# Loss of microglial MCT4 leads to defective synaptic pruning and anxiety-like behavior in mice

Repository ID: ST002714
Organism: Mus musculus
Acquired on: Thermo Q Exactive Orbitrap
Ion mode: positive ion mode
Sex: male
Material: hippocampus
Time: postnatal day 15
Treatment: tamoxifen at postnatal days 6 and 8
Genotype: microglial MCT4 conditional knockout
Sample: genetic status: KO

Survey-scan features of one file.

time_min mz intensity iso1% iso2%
2.66 87.622 3.5e3 - -
2.66 89.729 3.5e3 - -
2.66 744.589 3.3e3 - -
2.66 134.045 3.2e3 - -
2.66 87.174 3.0e3 - -
2.66 81.729 2.9e3 - -
2.66 719.542 2.8e3 - -
2.66 86.283 2.8e3 - -
2.66 125.000 2.8e3 - -
2.66 84.066 2.7e3 - -
2.66 806.602 2.7e3 - -
2.66 430.749 2.4e3 - -
2.66 627.535 2.3e3 - -
2.66 172.976 2.3e3 - -
2.67 146.981 3.6e5 - -
2.67 170.097 2.9e5 - -
2.67 74.071 7.5e4 - -
2.67 834.601 5.9e4 48 19
2.67 776.560 5.3e4 51 23
2.67 706.539 4.6e4 43 -
2.67 90.977 1.8e4 - -
2.67 731.607 1.7e4 55 18
2.67 756.554 1.7e4 53 -
2.67 326.306 1.7e4 - -
2.67 812.617 1.6e4 40 -
2.67 87.062 1.2e4 - -
2.67 184.074 1.2e4 - -
2.67 407.756 9.3e3 - -
2.67 89.617 7.4e3 - -
2.67 173.079 6.9e3 - -
2.67 411.741 6.8e3 24 -
2.67 780.590 6.4e3 - -
2.67 772.525 5.6e3 - -
2.67 836.545 5.3e3 67 -
2.67 88.112 5.2e3 - -
2.67 132.003 4.9e3 - -
2.67 745.558 4.9e3 - -
2.67 85.169 4.8e3 - -
2.67 842.564 4.8e3 - -
2.67 828.552 4.5e3 41 -
2.67 89.953 4.1e3 - -
2.67 880.513 3.6e3 - -
2.67 226.952 3.5e3 - -
2.67 189.053 3.5e3 - -
2.67 101.074 3.4e3 - -
2.67 718.575 3.3e3 - -
2.67 847.545 2.9e3 - -
2.67 92.732 2.9e3 - -
2.67 179.064 2.9e3 - -
2.67 866.528 2.8e3 - -
2.67 174.938 2.7e3 - -
2.67 819.573 2.7e3 - -
2.67 152.047 2.6e3 - -
2.67 138.058 2.4e3 - -
2.67 667.608 2.2e3 - -
2.68 792.591 4.7e3 - -
2.68 766.571 2.7e3 - -
2.68 428.771 2.4e3 - -
2.68 90.507 2.2e3 - -
2.69 556.304 3.8e3 - -
2.69 857.588 3.4e3 - -
2.69 148.087 2.2e3 - -
2.69 466.330 4.4e3 - -
2.69 452.278 3.7e3 - -
2.69 419.250 3.4e3 - -
2.69 87.622 3.2e3 - -
2.69 643.589 2.8e3 - -
2.69 85.281 2.6e3 - -
2.70 144.982 7.1e5 - -
2.70 354.319 4.9e3 - -
2.70 256.152 4.2e3 - -
2.70 84.395 3.3e3 - -
2.70 793.593 3.2e3 - -
2.70 84.066 3.2e3 - -
2.70 89.729 3.1e3 - -
2.70 728.557 3.0e3 - -
2.70 158.964 2.9e3 - -
2.70 342.861 2.6e3 - -
2.70 86.283 2.5e3 - -
2.70 743.538 2.5e3 - -
2.70 129.536 2.3e3 - -
2.70 728.522 2.2e3 - -
2.72 81.505 5.5e3 - -
2.72 217.105 5.4e3 - -
2.72 426.823 2.2e3 - -
2.73 546.525 5.4e3 - -
2.75 85.169 6.2e3 - -
2.75 89.729 2.5e3 - -
2.75 326.887 2.4e3 - -
2.75 144.982 4.0e5 - -
2.75 69.045 8.2e4 - -
2.75 74.071 3.8e4 - -
2.75 564.536 3.1e4 33 11
2.75 84.057 2.3e4 - -
2.75 83.063 2.2e4 - -
2.75 338.342 1.2e4 - -
2.75 110.522 8.2e3 - -
2.75 83.065 7.5e3 - -
2.75 356.353 6.3e3 - -
2.75 415.321 4.8e3 - -
